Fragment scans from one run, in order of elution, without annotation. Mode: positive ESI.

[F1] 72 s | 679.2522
|peak_mz|norm. int. (%)|
|:---|:---|
|223.092|4|
|337.103|66|
|338.107|14|
|365.134|100|
|366.140|20|
|378.826|4|
|420.845|6|
|476.921|4|
|484.856|4|
|507.048|5|
|522.924|4|
|550.991|5|
|614.806|4|

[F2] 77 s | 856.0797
|peak_mz|norm. int. (%)|
|:---|:---|
|233.085|32|
|234.083|22|
|235.058|100|
|236.037|6|
|396.774|10|
|414.801|8|
|436.525|9|
|472.835|9|
|506.030|8|
|557.118|7|
|604.920|6|
|625.033|10|
|644.014|21|
|645.008|7|
|653.419|7|
|659.577|8|
|678.229|7|
|685.423|9|

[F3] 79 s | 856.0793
|peak_mz|norm. int. (%)|
|:---|:---|
|233.078|68|
|233.191|7|
|234.079|11|
|235.057|100|
|236.063|15|
|237.067|5|
|354.920|6|
|565.448|6|
|573.508|6|
|575.410|6|
|602.424|6|
|622.037|9|
|623.137|6|
|644.007|62|
|663.022|5|
|668.955|5|
|742.615|5|
|796.717|5|

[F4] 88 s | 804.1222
|peak_mz|norm. int. (%)|
|:---|:---|
|183.054|6|
|183.098|100|
|184.099|20|
|233.084|7|
|404.872|6|
|461.978|5|
|542.952|5|
|552.889|8|
|565.494|8|
|583.445|8|
|609.921|6|
|610.882|6|
|634.828|10|
|644.009|28|
|644.972|5|
|645.014|6|
|682.005|7|
|757.936|5|

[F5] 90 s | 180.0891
|peak_mz|norm. int. (%)|
|:---|:---|
|88.947|9|
|112.034|6|
|125.094|6|
|127.010|7|
|142.950|6|
|143.105|14|
|144.111|7|
|151.071|9|
|152.947|5|
|153.052|5|
|159.081|15|
|162.081|27|
|166.040|9|
|170.971|6|
|171.046|6|
|171.084|100|
|173.051|8|
|180.088|80|

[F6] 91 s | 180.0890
|peak_mz|norm. int. (%)|
|:---|:---|
|85.059|9|
|97.100|6|
|107.075|9|
|126.098|7|
|127.047|8|
|143.108|7|
|161.055|13|
|162.056|5|
|162.079|9|
|166.047|6|
|169.055|8|
|171.083|100|
|177.063|6|
|177.886|10|
|180.090|87|

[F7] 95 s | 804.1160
|peak_mz|norm. int. (%)|
|:---|:---|
|165.090|6|
|183.097|100|
|184.100|15|
|449.541|4|
|543.756|5|
|551.841|4|
|552.741|4|
|558.937|5|
|623.419|5|
|644.007|26|
|645.025|7|
|646.079|6|
|664.409|5|
|748.691|5|

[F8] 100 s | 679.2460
|peak_mz|norm. int. (%)|
|:---|:---|
|139.035|4|
|190.026|5|
|337.106|44|
|338.110|20|
|343.054|5|
|365.136|100|
|366.142|21|
|366.435|5|
|367.142|5|
|402.825|5|
|404.875|5|
|413.471|4|
|468.031|6|
|484.940|7|
|492.537|7|
|495.007|5|
|521.902|5|
|557.101|7|

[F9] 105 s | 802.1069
|peak_mz|norm. int. (%)|
|:---|:---|
|127.097|5|
|181.081|100|
|182.084|15|
|183.098|39|
|184.101|5|
|297.095|5|
|300.028|9|
|520.912|8|
|564.945|6|
|586.757|9|
|608.761|5|
|643.984|7|
|644.997|6|
|645.034|5|
|656.545|7|
|684.914|5|
|688.731|5|
|707.008|6|

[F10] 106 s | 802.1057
|peak_mz|norm. int. (%)|
|:---|:---|
|181.082|100|
|182.086|13|
|183.102|16|
|262.105|4|
|373.437|4|
|391.166|4|
|407.477|6|
|455.972|4|
|463.900|4|
|612.695|4|
|640.516|5|
|643.892|5|
|644.007|12|
|645.014|6|

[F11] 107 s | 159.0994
|peak_mz|norm. int. (%)|
|:---|:---|
|81.063|8|
|87.039|6|
|97.068|26|
|113.090|9|
|116.980|12|
|124.994|5|
|128.950|10|
|141.086|100|
|153.946|8|

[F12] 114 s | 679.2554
|peak_mz|norm. int. (%)|
|:---|:---|
|320.960|6|
|337.100|36|
|365.139|100|
|366.148|13|
|367.152|8|
|377.188|4|
|404.851|5|
|419.133|4|
|449.157|7|
|453.133|4|
|457.410|5|
|484.513|6|
|517.000|4|
|529.881|5|
|622.049|6|

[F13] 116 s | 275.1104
|peak_mz|norm. int. (%)|
|:---|:---|
|107.080|7|
|156.076|7|
|221.160|10|
|230.066|7|
|230.954|5|
|234.965|5|
|256.009|10|
|259.118|6|
|264.069|6|
|268.874|6|
|275.109|100|

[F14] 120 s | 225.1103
|peak_mz|norm. int. (%)|
|:---|:---|
|97.095|5|
|105.032|13|
|109.095|6|
|127.110|7|
|146.017|4|
|170.060|11|
|172.955|7|
|174.077|6|
|178.082|7|
|181.014|7|
|181.209|4|
|185.009|7|
|203.058|9|
|204.966|5|
|205.018|4|
|207.102|13|
|209.143|7|
|225.109|100|

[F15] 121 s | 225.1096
|peak_mz|norm. int. (%)|
|:---|:---|
|105.025|5|
|123.084|10|
|131.973|6|
|139.029|5|
|141.965|13|
|146.997|6|
|159.965|10|
|183.061|9|
|189.099|6|
|191.139|6|
|208.102|7|
|209.116|7|
|225.109|100|

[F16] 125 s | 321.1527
|peak_mz|norm. int. (%)|
|:---|:---|
|143.030|4|
|145.085|4|
|161.041|5|
|172.949|6|
|207.052|7|
|215.060|5|
|220.079|6|
|241.917|5|
|246.970|5|
|266.025|4|
|271.019|6|
|276.124|5|
|280.122|6|
|280.992|5|
|292.079|5|
|303.141|74|
|306.102|6|
|321.153|100|

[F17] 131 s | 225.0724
|peak_mz|norm. int. (%)|
|:---|:---|
|105.028|12|
|123.113|7|
|146.093|7|
|147.115|7|
|149.020|7|
|149.089|10|
|154.991|5|
|159.953|8|
|161.135|8|
|180.056|7|
|189.057|7|
|191.000|6|
|207.090|5|
|208.147|6|
|213.051|7|
|217.036|8|
|223.090|7|
|225.075|100|

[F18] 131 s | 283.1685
|peak_mz|norm. int. (%)|
|:---|:---|
|89.054|92|
|90.060|11|
|91.070|16|
|133.084|100|
|134.083|18|
|142.986|14|
|155.030|13|
|177.110|34|
|195.102|12|
|195.117|15|
|218.050|9|
|222.146|11|
|236.034|9|
|239.146|20|
|244.943|11|
|246.120|12|
|266.164|11|
|272.916|10|

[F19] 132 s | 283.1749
|peak_mz|norm. int. (%)|
|:---|:---|
|79.010|11|
|89.055|81|
|99.076|13|
|133.082|100|
|134.085|47|
|152.044|12|
|159.083|16|
|161.102|15|
|177.110|31|
|196.131|16|
|223.993|14|
|224.994|12|
|233.050|12|
|240.153|12|
|247.132|11|
|265.136|23|
|267.099|16|
|270.060|17|

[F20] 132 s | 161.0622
|peak_mz|norm. int. (%)|
|:---|:---|
|81.028|5|
|97.060|4|
|100.936|4|
|105.032|5|
|116.972|4|
|121.061|3|
|133.065|8|
|139.048|23|
|141.961|6|
|143.995|5|
|152.937|5|
|161.063|100|

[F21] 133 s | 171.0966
|peak_mz|norm. int. (%)|
|:---|:---|
|125.095|13|
|128.060|6|
|130.004|9|
|142.054|14|
|144.045|10|
|150.014|10|
|153.017|5|
|153.090|9|
|155.028|9|
|159.036|7|
|160.055|9|
|171.099|100|

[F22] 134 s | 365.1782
|peak_mz|norm. int. (%)|
|:---|:---|
|170.063|4|
|183.045|5|
|200.987|4|
|203.063|4|
|251.094|5|
|261.074|9|
|269.072|4|
|271.002|5|
|281.942|4|
|296.971|5|
|297.713|5|
|305.052|6|
|308.084|4|
|320.084|5|
|322.850|4|
|324.178|4|
|347.172|49|
|365.177|100|

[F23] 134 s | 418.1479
|peak_mz|norm. int. (%)|
|:---|:---|
|123.041|11|
|151.038|22|
|163.071|10|
|181.117|8|
|189.044|10|
|196.974|10|
|211.075|8|
|233.078|8|
|234.088|11|
|239.111|10|
|296.107|9|
|297.001|8|
|303.090|100|
|304.087|20|
|309.001|8|
|344.112|8|
|409.006|10|
|415.203|9|

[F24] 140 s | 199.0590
|peak_mz|norm. int. (%)|
|:---|:---|
|81.065|7|
|95.045|12|
|111.079|8|
|123.040|32|
|124.997|8|
|135.073|9|
|139.072|12|
|140.044|100|
|153.087|16|
|155.070|20|
|157.950|8|
|157.985|8|
|163.073|10|
|167.048|10|
|173.080|8|
|181.087|17|
|195.002|8|
|199.056|55|

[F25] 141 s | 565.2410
|peak_mz|norm. int. (%)|
|:---|:---|
|167.067|7|
|179.055|4|
|197.051|4|
|207.129|4|
|233.079|5|
|235.116|4|
|251.126|100|
|252.125|8|
|307.122|4|
|337.107|32|
|365.148|7|
|391.153|5|
|413.100|5|
|455.032|5|
|469.165|7|
|472.929|7|
|473.265|5|
|563.175|5|

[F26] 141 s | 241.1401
|peak_mz|norm. int. (%)|
|:---|:---|
|107.075|5|
|109.095|6|
|129.063|5|
|135.041|9|
|138.020|7|
|141.090|5|
|145.071|7|
|155.105|7|
|159.076|5|
|165.082|8|
|175.063|13|
|187.083|6|
|193.086|6|
|207.021|12|
|223.133|13|
|224.133|14|
|225.115|7|
|241.138|100|

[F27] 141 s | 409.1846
|peak_mz|norm. int. (%)|
|:---|:---|
|106.032|8|
|160.036|8|
|183.061|7|
|187.100|8|
|203.019|12|
|275.113|6|
|293.206|8|
|304.972|6|
|354.134|7|
|359.156|7|
|364.010|7|
|364.111|10|
|369.076|9|
|371.086|8|
|380.418|8|
|407.192|15|
|407.334|9|
|409.184|100|

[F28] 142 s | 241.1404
|peak_mz|norm. int. (%)|
|:---|:---|
|126.014|9|
|126.052|23|
|127.052|6|
|129.013|8|
|132.076|6|
|135.091|8|
|163.113|9|
|165.076|5|
|181.047|6|
|181.122|6|
|183.100|7|
|204.992|7|
|207.138|13|
|219.028|7|
|223.103|11|
|224.047|7|
|239.156|6|
|241.142|100|

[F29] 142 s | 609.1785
|peak_mz|norm. int. (%)|
|:---|:---|
|267.121|8|
|279.121|7|
|297.132|6|
|297.159|7|
|323.143|6|
|324.144|6|
|337.103|16|
|338.103|8|
|353.088|7|
|365.142|10|
|381.121|7|
|383.103|9|
|529.110|7|
|575.788|6|
|606.173|11|
|606.223|18|
|607.226|10|
|609.180|100|

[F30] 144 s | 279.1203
|peak_mz|norm. int. (%)|
|:---|:---|
|111.080|3|
|141.096|3|
|151.070|4|
|155.066|3|
|165.088|3|
|176.044|4|
|178.872|3|
|181.055|4|
|190.096|3|
|195.104|3|
|200.047|3|
|221.070|3|
|221.112|5|
|222.082|4|
|225.150|3|
|234.145|3|
|251.073|3|
|279.120|100|

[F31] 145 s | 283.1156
|peak_mz|norm. int. (%)|
|:---|:---|
|113.058|5|
|148.054|5|
|162.046|5|
|165.085|5|
|215.062|6|
|223.101|5|
|236.985|5|
|252.086|5|
|259.025|13|
|262.065|7|
|264.103|6|
|265.074|5|
|265.133|23|
|266.145|5|
|267.151|8|
|281.106|10|
|281.137|17|
|283.117|100|

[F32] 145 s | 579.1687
|peak_mz|norm. int. (%)|
|:---|:---|
|192.117|5|
|267.120|7|
|267.158|20|
|277.100|5|
|281.138|7|
|307.115|12|
|321.143|10|
|337.115|28|
|337.175|5|
|338.108|18|
|340.081|7|
|365.139|13|
|420.143|7|
|467.545|5|
|478.057|7|
|559.284|6|
|577.181|11|
|579.170|100|

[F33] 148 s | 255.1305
|peak_mz|norm. int. (%)|
|:---|:---|
|95.077|9|
|137.110|7|
|137.134|7|
|155.103|8|
|158.044|7|
|177.086|7|
|181.155|7|
|184.086|7|
|186.932|7|
|195.063|9|
|195.097|100|
|196.101|15|
|199.169|7|
|202.867|6|
|215.058|8|
|220.032|8|
|221.122|7|
|235.972|7|

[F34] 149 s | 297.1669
|peak_mz|norm. int. (%)|
|:---|:---|
|127.073|10|
|133.101|15|
|137.062|11|
|145.047|11|
|149.092|10|
|154.126|11|
|165.087|12|
|175.078|10|
|192.080|10|
|207.030|10|
|233.231|11|
|243.071|11|
|273.078|10|
|279.126|14|
|281.074|16|
|295.121|13|
|295.155|15|
|297.166|100|

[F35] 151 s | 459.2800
|peak_mz|norm. int. (%)|
|:---|:---|
|89.055|50|
|133.082|100|
|134.083|13|
|177.110|35|
|181.083|10|
|221.136|29|
|239.145|11|
|271.126|9|
|283.173|11|
|327.222|8|
|328.017|9|
|329.681|7|
|339.112|9|
|371.230|10|
|410.051|7|
|441.276|12|
|443.133|11|
|459.286|64|

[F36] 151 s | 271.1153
|peak_mz|norm. int. (%)|
|:---|:---|
|116.066|7|
|125.086|9|
|135.077|7|
|138.048|7|
|139.116|12|
|141.087|7|
|143.073|8|
|157.101|7|
|207.138|10|
|210.024|8|
|217.083|7|
|217.122|9|
|226.177|11|
|233.112|7|
|235.124|13|
|263.822|7|
|269.044|8|
|271.114|100|

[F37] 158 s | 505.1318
|peak_mz|norm. int. (%)|
|:---|:---|
|149.055|3|
|181.050|10|
|183.055|3|
|225.114|4|
|251.117|3|
|261.106|8|
|265.107|5|
|265.137|6|
|267.157|12|
|279.136|3|
|287.013|3|
|289.104|4|
|293.144|4|
|295.145|4|
|338.062|4|
|397.115|4|
|502.125|5|
|505.131|100|

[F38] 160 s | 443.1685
|peak_mz|norm. int. (%)|
|:---|:---|
|123.043|4|
|143.092|2|
|145.096|2|
|169.121|2|
|181.046|2|
|193.091|2|
|201.122|2|
|204.060|2|
|233.075|3|
|285.132|5|
|293.143|7|
|316.096|3|
|317.100|3|
|355.104|2|
|389.114|3|
|441.209|3|
|441.248|2|
|443.168|100|

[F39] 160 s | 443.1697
|peak_mz|norm. int. (%)|
|:---|:---|
|123.042|13|
|151.038|9|
|174.082|9|
|175.038|11|
|181.074|11|
|216.117|9|
|253.111|11|
|259.088|9|
|261.022|9|
|313.144|9|
|337.122|10|
|357.128|10|
|374.021|9|
|380.156|9|
|417.075|9|
|426.151|11|
|441.201|15|
|443.167|100|

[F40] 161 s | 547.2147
|peak_mz|norm. int. (%)|
|:---|:---|
|104.067|6|
|193.094|7|
|223.122|6|
|225.161|6|
|236.096|6|
|264.089|7|
|265.140|6|
|267.155|9|
|285.128|7|
|293.139|7|
|302.113|6|
|307.150|19|
|337.101|90|
|338.109|23|
|389.164|7|
|545.202|21|
|545.295|6|
|547.215|100|

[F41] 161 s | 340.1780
|peak_mz|norm. int. (%)|
|:---|:---|
|140.110|4|
|152.075|4|
|156.041|4|
|163.075|18|
|169.089|5|
|204.049|4|
|240.083|8|
|241.066|4|
|244.083|5|
|255.082|5|
|267.156|5|
|300.100|4|
|307.147|4|
|323.135|4|
|337.672|4|
|338.108|67|
|338.170|14|
|340.179|100|

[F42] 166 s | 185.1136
|peak_mz|norm. int. (%)|
|:---|:---|
|98.983|7|
|121.098|8|
|125.040|8|
|126.030|6|
|141.091|5|
|143.067|13|
|145.926|8|
|163.116|10|
|167.103|7|
|170.991|8|
|175.004|5|
|175.049|9|
|183.106|5|
|185.113|100|

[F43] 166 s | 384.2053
|peak_mz|norm. int. (%)|
|:---|:---|
|135.076|3|
|144.075|4|
|156.079|3|
|160.023|4|
|169.102|3|
|170.125|5|
|209.042|5|
|209.091|3|
|221.146|4|
|250.025|4|
|270.105|3|
|297.101|4|
|310.015|3|
|323.078|3|
|365.211|5|
|382.187|3|
|382.225|6|
|384.204|100|

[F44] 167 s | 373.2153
|peak_mz|norm. int. (%)|
|:---|:---|
|119.080|8|
|123.082|5|
|133.096|6|
|135.113|22|
|137.093|10|
|144.075|7|
|149.055|10|
|149.130|5|
|151.145|6|
|166.084|6|
|175.148|6|
|193.157|30|
|197.057|5|
|211.168|100|
|212.172|12|
|265.166|4|
|327.973|5|
|364.719|6|

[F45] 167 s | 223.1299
|peak_mz|norm. int. (%)|
|:---|:---|
|93.066|4|
|98.970|2|
|105.027|3|
|123.074|4|
|147.075|3|
|149.056|3|
|149.133|6|
|153.122|4|
|157.122|3|
|163.101|4|
|165.084|3|
|170.039|4|
|197.007|4|
|199.076|4|
|200.979|4|
|207.135|3|
|221.115|4|
|223.130|100|

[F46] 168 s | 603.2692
|peak_mz|norm. int. (%)|
|:---|:---|
|227.058|4|
|245.068|12|
|263.080|12|
|415.164|100|
|416.167|22|
|433.175|5|

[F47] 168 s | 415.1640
|peak_mz|norm. int. (%)|
|:---|:---|
|166.087|4|
|171.027|3|
|209.051|4|
|211.099|3|
|225.105|4|
|225.156|3|
|227.059|18|
|245.070|30|
|263.079|66|
|264.086|6|
|281.091|7|
|413.186|4|
|413.213|9|
|415.165|100|

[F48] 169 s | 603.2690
|peak_mz|norm. int. (%)|
|:---|:---|
|245.069|9|
|263.082|12|
|415.164|100|
|416.165|22|
|417.164|5|
|433.174|4|

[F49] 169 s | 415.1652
|peak_mz|norm. int. (%)|
|:---|:---|
|89.055|9|
|123.040|6|
|133.083|21|
|144.074|8|
|166.083|6|
|177.110|10|
|188.103|10|
|219.091|6|
|227.059|12|
|232.130|8|
|245.069|34|
|263.078|54|
|263.164|6|
|267.075|6|
|289.074|7|
|290.153|6|
|413.248|10|
|415.167|100|

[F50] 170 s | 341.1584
|peak_mz|norm. int. (%)|
|:---|:---|
|105.029|7|
|106.030|6|
|126.030|6|
|153.052|9|
|163.078|7|
|167.067|6|
|169.047|93|
|170.056|100|
|171.056|6|
|181.052|7|
|245.112|7|
|291.127|9|
|305.136|7|
|323.151|8|
|339.116|13|
|339.174|14|
|339.215|7|
|341.159|46|

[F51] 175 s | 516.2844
|peak_mz|norm. int. (%)|
|:---|:---|
|81.037|3|
|89.053|3|
|133.082|4|
|144.076|4|
|166.086|5|
|188.103|5|
|233.078|6|
|263.125|6|
|279.204|3|
|306.143|4|
|307.106|3|
|307.154|6|
|477.254|3|
|513.275|22|
|513.771|5|
|513.800|4|
|514.284|5|
|516.283|100|

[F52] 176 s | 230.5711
|peak_mz|norm. int. (%)|
|:---|:---|
|105.029|100|
|106.034|12|
|118.995|4|
|145.014|8|
|149.057|23|
|150.061|9|
|160.990|7|
|163.026|20|
|179.000|23|
|181.035|10|
|197.010|46|
|207.053|15|
|215.021|36|
|216.024|5|
|225.064|15|

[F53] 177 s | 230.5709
|peak_mz|norm. int. (%)|
|:---|:---|
|105.029|100|
|106.031|6|
|149.057|42|
|150.059|14|
|160.991|6|
|163.026|15|
|179.001|23|
|181.035|14|
|197.011|30|
|207.051|30|
|215.021|36|
|216.025|6|
|225.065|6|

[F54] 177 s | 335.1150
|peak_mz|norm. int. (%)|
|:---|:---|
|105.029|4|
|230.069|100|
|231.071|7|
|267.053|5|

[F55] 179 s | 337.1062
|peak_mz|norm. int. (%)|
|:---|:---|
|179.078|1|
|181.047|1|
|196.070|1|
|209.032|1|
|211.079|1|
|217.119|1|
|284.106|1|
|291.159|1|
|335.183|12|
|337.105|100|

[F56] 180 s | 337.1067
|peak_mz|norm. int. (%)|
|:---|:---|
|181.056|1|
|196.071|1|
|335.183|24|
|337.105|100|

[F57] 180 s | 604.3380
|peak_mz|norm. int. (%)|
|:---|:---|
|89.057|10|
|133.082|21|
|166.089|5|
|177.109|28|
|199.122|8|
|221.134|8|
|232.121|5|
|243.149|11|
|287.093|5|
|337.105|8|
|352.225|5|
|362.157|9|
|365.137|13|
|385.151|6|
|386.146|5|
|471.210|5|
|601.815|6|
|604.335|100|

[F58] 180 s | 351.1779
|peak_mz|norm. int. (%)|
|:---|:---|
|149.053|11|
|173.048|6|
|184.077|6|
|201.049|6|
|231.092|6|
|233.079|9|
|235.094|45|
|249.093|7|
|251.086|9|
|264.118|10|
|271.125|7|
|277.105|12|
|291.135|6|
|293.138|21|
|333.201|10|
|349.115|9|
|349.188|24|
|351.180|100|

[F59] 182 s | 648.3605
|peak_mz|norm. int. (%)|
|:---|:---|
|133.081|4|
|210.109|5|
|299.181|6|
|305.137|9|
|324.151|4|
|335.179|6|
|337.103|100|
|337.163|5|
|337.198|6|
|338.104|8|
|393.229|5|
|443.194|5|
|511.898|5|
|645.234|4|
|646.361|4|
|648.362|32|

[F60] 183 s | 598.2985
|peak_mz|norm. int. (%)|
|:---|:---|
|184.073|71|
|185.073|9|
|251.129|8|
|293.176|10|
|307.164|20|
|317.087|17|
|337.104|33|
|338.114|9|
|338.143|8|
|340.091|8|
|353.166|12|
|373.180|8|
|395.203|9|
|512.144|9|
|595.190|32|
|595.355|49|
|596.349|20|
|598.297|100|

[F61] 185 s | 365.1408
|peak_mz|norm. int. (%)|
|:---|:---|
|134.058|2|
|176.088|2|
|201.094|2|
|208.070|2|
|211.077|3|
|216.082|3|
|248.077|2|
|252.046|2|
|255.024|3|
|263.201|3|
|273.092|3|
|281.159|2|
|331.183|2|
|332.145|11|
|347.183|3|
|363.163|3|
|363.214|3|
|365.136|100|

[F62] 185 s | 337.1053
|peak_mz|norm. int. (%)|
|:---|:---|
|168.142|1|
|172.032|1|
|178.058|1|
|179.138|1|
|247.157|1|
|252.081|1|
|259.097|1|
|260.097|1|
|260.738|1|
|261.154|1|
|265.092|1|
|278.153|1|
|291.119|1|
|317.176|1|
|335.144|3|
|335.183|8|
|335.220|1|
|337.105|100|

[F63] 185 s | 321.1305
|peak_mz|norm. int. (%)|
|:---|:---|
|123.045|9|
|137.088|8|
|141.087|8|
|142.060|7|
|142.092|8|
|163.074|8|
|167.105|8|
|175.091|8|
|217.103|9|
|224.163|8|
|247.090|17|
|257.983|9|
|280.154|7|
|304.162|7|
|319.115|23|
|319.153|11|
|319.188|15|
|321.131|100|

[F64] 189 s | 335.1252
|peak_mz|norm. int. (%)|
|:---|:---|
|121.060|6|
|124.982|5|
|145.080|6|
|150.054|4|
|152.031|4|
|157.066|4|
|195.067|4|
|211.075|5|
|232.111|4|
|237.092|4|
|250.978|6|
|259.095|9|
|271.095|5|
|277.140|4|
|281.173|5|
|333.128|7|
|333.181|9|
|335.128|100|

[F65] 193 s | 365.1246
|peak_mz|norm. int. (%)|
|:---|:---|
|123.037|27|
|125.088|22|
|189.122|18|
|195.094|50|
|197.014|18|
|205.079|24|
|208.092|17|
|209.125|19|
|210.102|17|
|226.112|17|
|239.105|28|
|243.135|19|
|249.143|19|
|259.128|44|
|323.760|22|
|349.195|33|
|363.183|100|
|363.215|88|

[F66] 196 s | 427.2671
|peak_mz|norm. int. (%)|
|:---|:---|
|169.059|5|
|188.127|5|
|191.136|4|
|207.134|4|
|253.090|4|
|268.163|6|
|282.139|4|
|333.211|4|
|351.205|4|
|351.237|4|
|373.227|5|
|385.651|4|
|386.112|4|
|387.101|5|
|393.193|4|
|401.171|4|
|425.214|36|
|427.265|100|

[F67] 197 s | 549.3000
|peak_mz|norm. int. (%)|
|:---|:---|
|126.102|4|
|233.076|4|
|240.056|4|
|319.193|5|
|325.246|5|
|337.105|100|
|338.111|11|
|351.178|5|
|546.327|5|
|547.259|10|
|547.301|11|

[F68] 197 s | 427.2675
|peak_mz|norm. int. (%)|
|:---|:---|
|83.084|6|
|94.068|4|
|125.090|5|
|162.154|5|
|181.095|5|
|201.124|4|
|211.066|4|
|227.081|4|
|239.122|7|
|251.164|4|
|288.054|4|
|341.187|4|
|373.268|4|
|381.092|4|
|387.115|9|
|425.221|18|
|425.256|19|
|427.265|100|

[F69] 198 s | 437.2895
|peak_mz|norm. int. (%)|
|:---|:---|
|99.039|7|
|169.090|8|
|177.051|7|
|181.048|7|
|236.115|7|
|265.155|7|
|277.147|8|
|295.193|10|
|305.148|10|
|309.104|8|
|334.092|11|
|335.184|10|
|381.247|9|
|419.314|8|
|435.191|24|
|435.239|100|
|435.271|63|
|437.286|85|

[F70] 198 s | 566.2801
|peak_mz|norm. int. (%)|
|:---|:---|
|83.044|7|
|208.128|7|
|249.145|7|
|251.159|17|
|261.140|7|
|337.105|100|
|338.109|18|
|339.116|7|
|351.178|8|
|353.103|5|
|365.157|7|
|371.147|12|
|371.201|5|
|385.129|9|
|423.206|6|
|563.351|19|
|564.330|10|
|564.356|10|

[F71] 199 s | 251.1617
|peak_mz|norm. int. (%)|
|:---|:---|
|83.054|6|
|105.026|4|
|111.076|6|
|115.073|5|
|121.109|8|
|131.077|5|
|159.119|6|
|176.111|5|
|181.041|5|
|199.066|7|
|199.111|5|
|206.111|5|
|224.098|6|
|232.003|5|
|233.151|12|
|238.094|5|
|240.117|6|
|251.162|100|

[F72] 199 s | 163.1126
|peak_mz|norm. int. (%)|
|:---|:---|
|91.055|5|
|105.029|100|
|131.041|6|
|151.076|7|
|160.070|5|

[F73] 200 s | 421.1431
|peak_mz|norm. int. (%)|
|:---|:---|
|125.092|14|
|157.086|13|
|213.111|50|
|213.147|15|
|227.126|48|
|231.121|43|
|245.141|36|
|247.081|12|
|281.138|12|
|282.037|19|
|383.206|16|
|384.208|12|
|389.693|13|
|401.221|95|
|402.220|24|
|403.226|13|
|419.160|20|
|419.242|100|

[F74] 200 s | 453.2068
|peak_mz|norm. int. (%)|
|:---|:---|
|153.116|5|
|192.111|4|
|261.106|9|
|292.204|4|
|296.095|5|
|309.168|4|
|335.183|23|
|336.189|5|
|360.155|5|
|377.182|6|
|393.226|13|
|394.226|4|
|394.252|5|
|429.198|4|
|433.236|5|
|450.260|5|
|451.266|85|
|453.212|100|

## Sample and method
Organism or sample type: Homo sapiens
Acquired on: maXis
Material: skin
Clinical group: healthy
Data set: DrugMetabolism
